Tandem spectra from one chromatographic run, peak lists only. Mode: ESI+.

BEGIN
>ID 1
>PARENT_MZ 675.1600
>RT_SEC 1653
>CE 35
# mz|INTENSITY (%)
303.0750|8.5
365.1542|70.7
402.3784|11.8
417.1246|4.5
494.1314|7.2
506.5536|4.0
528.3090|4.3
529.8253|1.5
546.0858|100.0
552.7556|4.1
591.9859|18.8
627.9178|11.5
648.5341|5.1
649.5624|7.2
657.3106|2.8
END

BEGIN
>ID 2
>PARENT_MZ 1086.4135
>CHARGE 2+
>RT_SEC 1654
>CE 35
# mz|INTENSITY (%)
1813.4608|9.7
1869.8002|8.8
1873.9635|69.2
1876.6492|8.6
1888.5968|5.5
1889.5367|17.2
1894.6534|10.7
1903.5785|25.0
1921.1779|8.4
1925.9846|8.4
1930.7787|75.6
1933.8986|6.5
1938.4197|38.3
1942.7181|55.3
1959.5179|49.2
1962.4620|90.2
1963.5773|7.9
1966.5258|37.2
1968.7552|6.3
1970.2982|75.3
1973.1798|32.6
1974.1554|24.1
1978.4669|9.1
1987.8353|12.5
1990.3743|100.0
1992.9504|5.6
1993.9196|20.9
1999.6809|9.9
END

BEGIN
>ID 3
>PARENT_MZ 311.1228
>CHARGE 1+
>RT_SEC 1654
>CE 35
# mz|INTENSITY (%)
135.9737|4.2
137.0306|4.4
147.0611|1.0
165.0655|21.5
166.0831|12.5
182.0569|100.0
183.0015|85.5
249.0322|3.0
266.2720|1.4
293.1847|1.5
294.1498|8.7
295.1359|10.7
END

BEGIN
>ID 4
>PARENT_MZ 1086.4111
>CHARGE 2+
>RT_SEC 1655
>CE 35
# mz|INTENSITY (%)
1861.6277|49.9
1867.9197|6.1
1888.5320|32.3
1897.2332|26.2
1898.4415|27.4
1904.5315|7.3
1905.5775|32.4
1912.3339|17.7
1916.0328|5.4
1924.9586|26.6
1927.7982|12.0
1928.9996|100.0
1956.0258|8.8
1957.7659|7.2
1965.2103|6.5
1967.0140|24.3
1971.0769|94.6
1976.8627|30.5
1979.0175|5.4
1979.6415|48.2
1981.3458|19.3
1989.5413|11.3
1991.9182|6.7
1994.0876|61.3
1994.8441|16.3
1995.7238|18.5
1997.7623|11.7
1998.9357|11.3
END

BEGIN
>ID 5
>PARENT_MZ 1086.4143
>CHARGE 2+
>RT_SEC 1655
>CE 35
# mz|INTENSITY (%)
1844.2054|4.8
1861.3595|7.5
1884.7107|5.7
1892.1155|3.8
1898.3763|100.0
1900.9301|11.5
1907.5330|10.7
1910.2743|94.5
1927.5334|22.0
1928.4021|20.3
1930.2355|21.8
1932.8513|7.4
1934.0057|9.7
1935.2081|16.7
1937.7233|4.4
1949.5750|7.5
1954.7462|3.6
1958.9747|3.7
1960.0803|7.7
1965.4568|68.2
1971.1254|9.0
1978.0316|55.8
1979.7589|52.8
1983.5541|80.7
1985.2719|37.6
1989.8473|3.2
1992.7704|10.0
1997.5865|5.2
END

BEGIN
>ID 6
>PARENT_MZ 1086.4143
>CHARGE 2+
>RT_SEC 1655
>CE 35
# mz|INTENSITY (%)
1814.1554|4.0
1834.9420|6.8
1902.3171|10.9
1905.3021|8.4
1906.5920|8.9
1916.1541|3.8
1926.5946|37.0
1932.5150|21.3
1934.7526|24.6
1935.5040|4.0
1943.8812|5.0
1950.9552|19.0
1952.2478|7.5
1954.0922|9.4
1961.0109|69.3
1965.1189|7.4
1971.1732|4.3
1973.9769|8.0
1978.5206|5.6
1981.8098|88.3
1984.0999|68.9
1985.2970|10.6
1987.6735|7.8
1989.1613|15.9
1990.8510|21.0
1992.7957|41.2
1997.6884|52.1
1998.6810|100.0
END

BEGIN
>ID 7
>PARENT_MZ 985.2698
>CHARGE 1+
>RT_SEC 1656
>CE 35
# mz|INTENSITY (%)
367.4352|29.2
545.2224|47.7
590.5553|15.9
674.1839|18.5
675.1217|100.0
676.4540|43.5
701.1862|14.6
799.1864|29.2
END

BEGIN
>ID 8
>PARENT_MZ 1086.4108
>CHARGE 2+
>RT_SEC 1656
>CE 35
# mz|INTENSITY (%)
1742.3217|11.0
1816.2141|8.7
1839.1198|18.3
1873.4401|10.6
1880.3907|9.8
1881.3123|9.5
1915.7633|39.6
1929.1184|43.8
1939.2775|57.9
1942.3241|8.0
1945.2208|52.3
1955.8783|31.0
1957.7738|98.0
1960.2953|35.5
1964.5592|9.9
1969.7683|32.0
1972.2513|20.1
1975.1493|18.4
1979.7321|43.4
1981.6761|15.5
1982.3195|10.1
1985.7366|43.5
1989.0106|77.7
1992.3049|38.9
1993.7208|100.0
1997.2800|26.9
1998.2371|31.4
1999.3323|52.6
END

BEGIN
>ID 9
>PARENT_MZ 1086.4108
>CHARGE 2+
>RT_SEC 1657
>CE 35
# mz|INTENSITY (%)
1042.5542|2.7
1831.7206|10.5
1851.6700|6.1
1869.8090|4.5
1891.1981|3.3
1905.3914|5.4
1908.0764|5.9
1913.7399|53.0
1924.9777|6.7
1930.3098|26.2
1941.8383|6.3
1947.0770|4.8
1951.7350|4.5
1955.6110|6.1
1956.4545|100.0
1958.5331|2.8
1960.0984|21.1
1962.0021|7.0
1966.2380|3.2
1969.8512|25.1
1972.0079|12.8
1974.0876|11.6
1983.1083|2.6
1987.4705|16.6
1989.9464|5.3
1991.5060|13.4
1992.7029|11.9
1995.7311|23.5
END

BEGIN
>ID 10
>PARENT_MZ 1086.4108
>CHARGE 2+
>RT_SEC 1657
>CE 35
# mz|INTENSITY (%)
1783.1989|30.2
1829.2312|10.3
1830.4083|5.3
1851.8055|7.6
1854.6310|8.1
1886.1897|5.2
1886.9181|21.5
1914.3972|9.4
1922.6918|15.1
1929.8849|5.3
1930.6244|10.4
1934.7201|10.0
1936.1169|10.3
1936.7380|5.0
1944.2653|12.1
1948.3038|18.7
1955.7620|6.8
1957.3048|14.1
1962.0839|51.1
1966.0436|22.2
1972.1873|21.0
1973.1682|18.0
1985.9368|100.0
1991.1356|22.8
1992.0350|6.0
1995.0023|16.7
1997.4099|4.7
1998.9667|19.1
END

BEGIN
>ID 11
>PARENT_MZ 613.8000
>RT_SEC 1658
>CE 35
# mz|INTENSITY (%)
286.6924|33.9
311.1634|49.3
312.3602|44.0
380.1373|8.8
391.3751|18.3
415.4185|21.8
547.2371|9.1
551.3957|8.8
564.9360|13.6
566.9265|48.1
575.3098|23.0
585.6906|81.3
594.2589|100.0
595.1032|19.0
596.2603|10.9
597.5434|10.2
END

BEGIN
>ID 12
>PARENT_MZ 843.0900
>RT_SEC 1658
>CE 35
# mz|INTENSITY (%)
290.3552|7.1
675.8244|100.0
790.7565|70.9
END

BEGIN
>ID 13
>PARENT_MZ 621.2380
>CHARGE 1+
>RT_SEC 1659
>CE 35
# mz|INTENSITY (%)
182.0900|4.1
311.1985|100.0
491.4487|1.2
542.1749|2.1
END

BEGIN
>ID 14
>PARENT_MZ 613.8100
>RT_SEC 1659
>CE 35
# mz|INTENSITY (%)
243.1181|23.2
311.2104|27.7
312.0942|6.3
346.8285|11.2
375.3807|5.3
427.8578|27.2
480.7960|6.3
500.4623|5.3
530.2460|13.7
569.2834|5.4
581.3159|46.2
606.0858|100.0
END

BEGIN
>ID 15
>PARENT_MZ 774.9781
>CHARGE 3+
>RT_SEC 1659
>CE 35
# mz|INTENSITY (%)
676.4202|9.6
733.9139|8.5
746.1965|12.5
789.0040|23.6
789.6716|25.2
844.6176|9.6
852.8990|10.2
853.5245|11.9
917.3976|9.5
918.0756|43.3
982.1569|21.1
1046.5360|9.4
1814.3171|14.5
1879.5958|9.6
1910.6710|15.5
1932.6018|10.4
1945.9924|9.7
1951.2257|8.3
1956.9198|9.2
1958.2258|13.0
1969.4358|9.2
1979.7289|14.8
1987.9684|10.0
1989.2242|22.9
1989.9503|100.0
1995.0580|15.5
1996.5145|34.1
1997.9733|8.2
END

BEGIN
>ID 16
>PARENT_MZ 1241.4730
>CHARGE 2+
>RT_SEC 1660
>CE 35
# mz|INTENSITY (%)
1830.4836|4.1
1897.0837|5.4
1902.2914|8.0
1916.0314|14.7
1917.9325|15.2
1938.3429|4.3
1945.0411|4.8
1949.5842|4.6
1950.5114|4.7
1951.7474|14.9
1952.8380|7.9
1955.7101|14.3
1959.9083|8.7
1963.9674|15.3
1966.8214|42.3
1972.0291|64.8
1972.6705|7.7
1974.4442|25.5
1979.4132|5.1
1980.5507|9.4
1982.8409|5.8
1983.5623|100.0
1986.1155|18.6
1986.8766|5.5
1988.4789|22.5
1991.0411|20.9
1997.6776|45.5
1999.2926|7.3
END

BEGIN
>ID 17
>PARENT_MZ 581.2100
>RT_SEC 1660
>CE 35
# mz|INTENSITY (%)
219.0444|13.7
258.2112|39.4
311.2517|100.0
312.2573|51.7
317.6627|80.4
365.1469|16.7
401.1681|24.3
419.3083|20.6
431.0938|56.3
451.3663|27.4
484.4014|28.2
517.1953|68.4
520.5227|87.9
526.6557|64.9
543.7962|25.8
544.6349|25.8
563.1728|53.8
573.0046|78.5
END

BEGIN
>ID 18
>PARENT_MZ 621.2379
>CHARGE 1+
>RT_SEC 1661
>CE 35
# mz|INTENSITY (%)
182.1880|3.5
294.0226|1.6
311.1301|100.0
492.2343|2.5
524.5119|2.8
557.8439|1.2
580.9678|5.5
601.7532|3.7
606.1483|2.6
END

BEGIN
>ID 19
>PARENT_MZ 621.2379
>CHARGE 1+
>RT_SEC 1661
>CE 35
# mz|INTENSITY (%)
181.9260|10.6
183.0954|10.1
247.7831|16.2
311.1799|95.4
312.1976|100.0
501.3789|16.5
512.3478|6.8
596.3233|18.3
603.2457|12.2
END

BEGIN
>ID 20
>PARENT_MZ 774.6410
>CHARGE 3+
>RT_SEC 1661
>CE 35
# mz|INTENSITY (%)
739.8926|11.1
746.2695|10.7
789.0422|36.6
789.6439|16.4
852.9730|18.3
853.5853|13.8
917.7417|27.2
981.9589|16.9
1046.5559|16.6
1828.3508|29.4
1880.9633|17.7
1910.1584|13.8
1910.9153|54.6
1929.4628|100.0
1931.3419|27.9
1936.5682|38.1
1942.0667|57.3
1953.7269|31.2
1954.7367|32.6
1956.9135|88.0
1963.5460|12.9
1979.4843|72.1
1984.0520|17.1
1988.2174|13.8
1990.8220|31.6
1992.8798|15.2
1996.2053|9.0
1999.4327|16.0
END

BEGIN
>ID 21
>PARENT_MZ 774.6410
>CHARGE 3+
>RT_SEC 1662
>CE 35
# mz|INTENSITY (%)
489.2416|11.4
618.3176|17.5
677.0837|9.1
740.1534|16.6
746.4088|24.5
762.9462|18.5
789.1904|90.8
790.0195|15.2
843.9498|10.6
844.7352|28.1
853.1587|100.0
854.1213|9.0
917.7019|78.3
982.2328|52.2
983.0629|20.2
1038.1929|8.4
1046.7734|30.0
1047.6112|11.3
1862.8019|19.8
1898.8918|11.8
1931.8395|14.6
1942.6578|9.7
1947.5266|9.2
1955.3959|17.7
1970.8842|16.6
1972.0658|10.7
1977.5807|12.3
1996.8793|28.1
END

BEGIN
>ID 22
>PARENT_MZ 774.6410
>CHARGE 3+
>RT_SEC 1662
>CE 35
# mz|INTENSITY (%)
618.1846|8.1
739.9020|10.3
746.0551|11.1
762.9544|6.7
789.2643|38.8
790.1425|28.2
844.3950|12.1
845.0635|7.5
853.1429|40.6
853.9295|10.1
917.7139|29.8
918.4902|11.2
982.2256|26.5
1046.5688|11.0
1915.0159|15.8
1926.9020|6.3
1930.9661|9.3
1943.2291|27.4
1947.1947|69.6
1951.9083|84.3
1960.5325|100.0
1963.4320|43.7
1969.9408|6.8
1982.7208|22.2
1984.5768|18.7
1985.7679|8.6
1997.0741|6.6
1998.2426|13.0
END

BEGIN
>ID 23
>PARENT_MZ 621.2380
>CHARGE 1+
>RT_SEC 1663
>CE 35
# mz|INTENSITY (%)
182.1038|2.7
302.2478|1.7
311.0911|100.0
603.2296|1.2
END

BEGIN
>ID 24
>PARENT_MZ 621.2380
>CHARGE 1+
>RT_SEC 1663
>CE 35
# mz|INTENSITY (%)
181.9601|10.7
248.0250|1.8
295.0954|5.1
311.0665|84.9
312.1795|100.0
399.7121|6.8
407.3242|6.2
439.2970|1.7
487.8520|2.6
489.5336|2.9
495.6064|2.9
498.5147|9.6
576.1985|2.9
578.0533|6.5
584.4858|4.5
596.0733|4.4
603.4858|8.0
END

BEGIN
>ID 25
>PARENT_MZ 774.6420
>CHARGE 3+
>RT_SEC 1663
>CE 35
# mz|INTENSITY (%)
618.2358|22.5
676.5104|22.9
739.9472|19.4
746.2460|24.4
789.1675|100.0
790.0119|31.4
844.2640|43.3
845.1086|40.3
853.1838|72.2
917.4551|61.3
918.2085|41.0
981.9523|55.0
982.6473|39.4
1046.8267|46.3
1861.9481|77.8
1906.2684|20.1
1907.9625|55.1
1914.7078|59.9
1926.5492|22.8
1935.6990|46.7
1949.1376|18.4
1966.0482|41.0
1970.4030|20.1
1971.6072|32.9
1986.5032|27.7
1989.6456|46.0
1991.6635|19.4
1995.9132|48.7
END

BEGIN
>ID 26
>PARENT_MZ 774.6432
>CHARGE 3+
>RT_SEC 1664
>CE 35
# mz|INTENSITY (%)
618.1525|2.9
676.3075|7.6
698.2894|4.5
739.9005|4.2
746.3360|4.7
762.7646|5.4
788.9186|11.8
789.5285|12.9
844.3913|6.1
844.9918|4.7
852.8651|17.4
853.5679|6.5
917.3394|8.5
917.9759|15.7
973.0764|2.9
982.3289|17.9
1045.3677|3.5
1046.7428|5.4
1900.4778|7.2
1913.5809|8.6
1952.7521|4.2
1960.1439|18.0
1968.7928|12.6
1977.2809|4.4
1982.0782|9.9
1983.5281|6.8
1985.5066|19.8
1998.8846|100.0
END

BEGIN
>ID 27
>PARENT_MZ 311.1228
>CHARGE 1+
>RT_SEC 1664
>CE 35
# mz|INTENSITY (%)
136.1112|4.5
136.9420|2.6
137.9709|3.2
146.9018|1.7
147.9398|1.3
165.0129|8.0
166.0392|10.0
167.0710|17.1
181.9863|79.9
183.0090|66.5
183.9790|100.0
249.0724|1.2
250.1205|2.4
295.1985|7.3
296.1881|22.3
END

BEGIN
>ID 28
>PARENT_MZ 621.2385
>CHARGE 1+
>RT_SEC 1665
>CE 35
# mz|INTENSITY (%)
182.1079|5.8
203.1974|9.8
284.2147|2.3
311.0963|82.7
312.1863|100.0
365.1603|2.5
564.1161|7.7
577.1357|2.5
578.3954|2.7
581.1141|7.2
585.2666|3.7
604.4058|18.2
612.5248|16.6
END

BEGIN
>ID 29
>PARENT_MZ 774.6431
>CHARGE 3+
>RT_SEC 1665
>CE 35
# mz|INTENSITY (%)
618.2648|18.5
676.4850|21.5
728.4050|20.8
734.2242|14.1
740.1431|19.1
746.2964|36.1
763.0723|14.4
789.0508|100.0
844.5830|34.3
852.9628|63.3
853.5853|46.0
917.6296|68.8
982.1849|92.0
1046.8608|25.9
1885.1945|27.8
1896.6097|21.9
1947.6149|22.1
1961.3309|72.1
1963.8699|15.2
1965.4774|21.3
1971.2433|23.3
1974.5055|16.0
1976.3256|68.0
1978.3080|22.3
1981.5724|68.0
1983.9044|16.2
1985.3766|33.5
1998.5590|20.0
END

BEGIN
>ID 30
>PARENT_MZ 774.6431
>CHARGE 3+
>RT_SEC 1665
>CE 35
# mz|INTENSITY (%)
489.0558|12.2
618.0793|11.6
676.6870|24.5
692.2336|11.4
736.6058|18.3
740.2098|27.4
743.1475|10.3
746.2733|40.5
763.0100|35.0
789.1856|79.8
789.9138|25.8
844.6183|28.5
845.6550|11.3
853.1711|100.0
853.9461|28.8
908.7718|15.8
917.7665|83.2
918.5977|32.7
982.2249|52.2
983.1008|17.5
1046.7135|23.2
1047.6218|13.3
1877.6868|29.1
1943.6837|12.3
1977.6747|35.0
1979.7252|35.2
1982.0125|24.8
1995.3099|46.7
END

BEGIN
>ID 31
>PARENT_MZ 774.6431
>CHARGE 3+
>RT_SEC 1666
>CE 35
# mz|INTENSITY (%)
618.2727|23.7
676.5173|39.0
692.6147|21.1
728.3397|17.4
746.2385|44.6
747.2691|24.0
762.8016|19.0
763.6590|20.4
789.2661|100.0
790.0118|36.9
844.8304|31.5
853.2857|87.8
854.0171|26.8
909.0831|23.6
917.7554|98.4
918.8187|27.3
982.3226|38.8
983.1806|26.1
1046.9042|38.4
1926.3800|25.9
1929.2552|49.7
1933.5873|27.2
1953.5160|43.9
1979.8702|78.9
1983.7858|52.0
1985.1996|33.5
1986.5120|23.8
1996.6764|35.0
END

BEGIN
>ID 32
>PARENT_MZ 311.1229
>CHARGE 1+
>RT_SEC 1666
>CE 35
# mz|INTENSITY (%)
123.8780|1.4
135.9330|6.4
137.1801|2.4
146.8814|3.1
147.8989|1.0
148.9564|1.5
165.0876|13.2
166.0201|11.8
166.9643|17.3
182.0817|88.5
183.0865|79.7
184.0853|100.0
248.1872|1.7
250.0897|5.1
295.3094|9.7
296.1813|25.6
END

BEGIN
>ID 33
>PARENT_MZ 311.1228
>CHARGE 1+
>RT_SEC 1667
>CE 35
# mz|INTENSITY (%)
136.0284|3.9
165.0431|17.4
181.9726|100.0
248.1188|1.8
293.0930|2.3
294.0703|8.7
END

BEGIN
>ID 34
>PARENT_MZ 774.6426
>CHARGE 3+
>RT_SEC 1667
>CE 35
# mz|INTENSITY (%)
618.4551|13.6
676.5407|26.6
698.3045|9.1
740.1469|11.9
746.2256|30.2
763.0826|16.1
789.2124|74.0
790.0680|17.4
844.1861|11.1
852.9039|32.9
853.8013|32.2
917.6896|57.8
918.8220|15.7
982.0298|11.5
982.8101|10.9
1047.0740|19.1
1827.3131|9.0
1834.4301|9.0
1869.9445|10.1
1915.5458|100.0
1931.6415|10.1
1966.1942|38.7
1967.0594|9.1
1980.6134|89.7
1983.2946|9.5
1984.8732|22.1
1986.5726|27.2
1997.4301|25.4
END

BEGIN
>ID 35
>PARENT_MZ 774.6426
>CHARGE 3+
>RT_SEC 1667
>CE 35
# mz|INTENSITY (%)
618.3109|6.4
698.3786|9.1
736.8488|4.2
740.2169|11.1
745.4622|4.0
746.2520|9.5
763.2131|7.8
789.3386|21.5
790.1039|9.9
790.8423|6.1
844.7892|5.2
853.4000|28.3
854.4351|11.0
917.6365|13.7
918.3015|20.0
973.8074|7.4
982.3488|14.3
1038.0530|5.4
1046.9175|10.8
1929.0834|4.9
1952.0862|4.3
1954.6664|46.8
1956.6627|5.2
1978.7527|12.6
1985.9755|12.7
1992.8259|100.0
1997.1317|26.3
1999.1119|37.1
END

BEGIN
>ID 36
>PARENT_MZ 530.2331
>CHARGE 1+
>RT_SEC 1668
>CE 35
# mz|INTENSITY (%)
228.9521|10.2
310.8687|11.7
365.6582|7.4
371.2776|7.3
470.0914|17.8
492.0538|56.7
494.1235|13.8
505.1490|100.0
511.7382|12.4
END

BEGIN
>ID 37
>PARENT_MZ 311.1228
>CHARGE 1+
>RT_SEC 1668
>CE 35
# mz|INTENSITY (%)
136.0833|8.1
137.0300|3.5
138.0861|1.8
147.1007|1.4
165.0440|18.3
165.9446|16.2
167.0157|23.4
182.0694|75.0
183.1821|92.4
184.1238|100.0
203.9384|3.4
243.1165|1.3
250.1587|3.1
253.0648|1.1
256.7389|1.7
267.1312|1.9
294.8027|5.4
296.0987|20.1
304.2372|1.3
END

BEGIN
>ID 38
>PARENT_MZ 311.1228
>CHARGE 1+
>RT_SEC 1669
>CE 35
# mz|INTENSITY (%)
136.0831|5.1
146.9713|1.1
164.9479|16.6
181.9889|100.0
248.1128|1.4
293.1213|2.4
294.0943|7.7
END

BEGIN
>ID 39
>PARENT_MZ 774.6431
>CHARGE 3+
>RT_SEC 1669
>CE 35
# mz|INTENSITY (%)
739.8566|8.3
740.9839|7.9
746.4166|7.2
781.0117|6.1
788.9328|6.7
789.5627|28.8
790.3174|9.8
844.3012|8.2
845.3600|6.6
852.9649|6.5
853.6340|38.2
918.0836|37.6
919.0383|9.2
982.4048|26.8
983.2341|8.8
1045.3431|6.2
1047.0168|8.6
1920.5968|9.1
1932.7594|6.3
1960.3660|8.1
1977.5140|8.5
1978.3912|100.0
1980.4084|15.0
1985.6525|6.9
1988.7328|9.7
1990.1951|8.1
1991.6788|10.1
1992.7961|7.6
END

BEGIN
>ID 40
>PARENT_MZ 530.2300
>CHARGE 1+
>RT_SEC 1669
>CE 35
# mz|INTENSITY (%)
229.0739|38.4
240.8033|25.0
310.7927|13.2
312.0585|19.2
341.3106|47.0
497.5057|58.8
500.1956|100.0
513.2813|36.9
523.1296|20.6
END

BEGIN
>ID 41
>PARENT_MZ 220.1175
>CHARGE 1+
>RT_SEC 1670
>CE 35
# mz|INTENSITY (%)
89.8831|17.1
115.9254|3.3
173.9843|4.5
183.9636|27.8
202.0179|100.0
END

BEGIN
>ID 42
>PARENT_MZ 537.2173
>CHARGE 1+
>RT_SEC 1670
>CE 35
# mz|INTENSITY (%)
182.0478|2.9
311.1780|100.0
322.1251|2.3
338.8520|1.4
350.8986|3.6
371.7077|1.5
378.9469|1.0
423.4518|2.6
458.8022|1.9
469.2505|1.8
474.8439|1.2
485.3318|1.2
487.2991|1.7
487.9306|2.0
493.2751|2.4
495.1805|1.1
503.3753|1.3
504.2451|1.1
505.0648|1.1
506.4347|5.9
508.4639|2.2
516.1505|3.4
517.5524|1.1
518.7717|3.7
519.5734|1.3
520.6000|1.2
525.0859|1.9
527.9885|2.3
END

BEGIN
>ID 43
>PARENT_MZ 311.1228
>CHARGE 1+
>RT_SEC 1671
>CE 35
# mz|INTENSITY (%)
135.9190|3.9
164.9812|17.6
182.0234|100.0
248.1108|2.1
293.1827|1.7
294.1843|8.7
END

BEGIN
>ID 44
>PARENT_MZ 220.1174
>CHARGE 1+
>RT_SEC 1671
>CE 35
# mz|INTENSITY (%)
89.8759|18.8
115.8977|3.0
166.0011|1.8
173.9751|3.0
184.1044|22.5
202.0182|100.0
END

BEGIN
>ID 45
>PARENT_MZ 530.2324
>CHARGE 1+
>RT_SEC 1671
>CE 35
# mz|INTENSITY (%)
210.1787|19.8
311.3624|22.7
345.1339|53.0
361.9006|9.4
364.9550|10.2
402.2720|66.1
409.1998|66.5
411.3874|88.1
413.0455|70.3
440.1635|12.5
454.1602|100.0
456.4194|13.3
475.6636|12.5
487.1725|18.3
492.2045|25.8
504.9725|23.4
507.6584|78.1
508.3460|36.8
512.1395|24.3
518.4335|11.8
519.6845|24.3
522.2655|37.6
END

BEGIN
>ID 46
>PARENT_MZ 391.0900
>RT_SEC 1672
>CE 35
# mz|INTENSITY (%)
112.9769|3.7
148.9647|100.0
166.9622|47.8
176.0591|1.6
181.0161|37.5
182.0384|2.4
199.0729|1.8
228.1873|4.0
246.2910|1.8
254.7989|3.4
259.2346|2.4
278.9172|82.0
313.3873|1.7
319.7970|2.6
325.6880|4.5
329.1090|2.8
332.7327|7.1
342.2973|1.3
355.6768|3.2
362.9077|5.6
372.9991|38.7
378.1862|12.7
381.1884|4.2
381.8163|6.2
END

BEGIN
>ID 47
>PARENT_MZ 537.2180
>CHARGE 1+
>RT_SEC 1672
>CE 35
# mz|INTENSITY (%)
217.1462|4.9
293.9318|2.1
311.1973|100.0
358.3971|2.9
469.2910|1.1
471.0731|1.0
476.9868|1.8
490.1956|7.6
503.7170|1.5
517.4064|1.9
519.3436|7.2
522.6506|11.0
528.8697|9.2
END

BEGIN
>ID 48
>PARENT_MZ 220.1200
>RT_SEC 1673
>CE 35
# mz|INTENSITY (%)
89.9188|16.5
115.8743|3.4
174.1033|2.1
184.0006|25.8
202.0385|100.0
END

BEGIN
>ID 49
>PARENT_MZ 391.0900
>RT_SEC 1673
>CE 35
# mz|INTENSITY (%)
148.9776|74.8
166.9450|23.4
181.0956|11.2
199.2072|2.4
228.7545|1.5
244.1319|2.0
261.0340|14.3
278.9678|100.0
326.3700|2.8
345.1642|5.7
355.0426|2.4
368.1196|3.5
370.1340|14.8
373.3669|10.4
382.6906|9.7
383.3315|4.0
END

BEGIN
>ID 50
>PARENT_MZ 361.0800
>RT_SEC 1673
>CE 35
# mz|INTENSITY (%)
149.1660|14.8
150.9602|37.3
195.1070|6.3
213.0549|26.7
214.0188|6.0
215.8502|5.5
230.1764|3.3
239.0413|8.2
265.1204|6.8
279.8923|23.0
301.0096|10.1
314.9587|24.2
325.2240|1.7
325.9438|10.4
340.8079|5.5
342.9127|100.0
343.7266|9.9
352.1380|8.2
END

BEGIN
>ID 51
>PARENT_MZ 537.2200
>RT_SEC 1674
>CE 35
# mz|INTENSITY (%)
182.0998|6.3
276.1807|1.6
311.1218|100.0
311.8602|1.8
325.8561|4.0
333.7296|1.7
345.2266|3.0
425.2222|1.6
446.5369|6.6
478.4265|3.2
481.8889|1.1
493.8149|11.1
496.4601|5.2
501.1630|1.0
506.2551|3.2
516.0366|2.8
517.3506|5.8
519.0761|7.2
520.1577|2.8
END

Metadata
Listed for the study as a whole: food metagenome, blank sample
Mass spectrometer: LTQ-FT (Thermo Fisher Scientific)
Run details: organism: food metagenome; food: Tofu
Dataset: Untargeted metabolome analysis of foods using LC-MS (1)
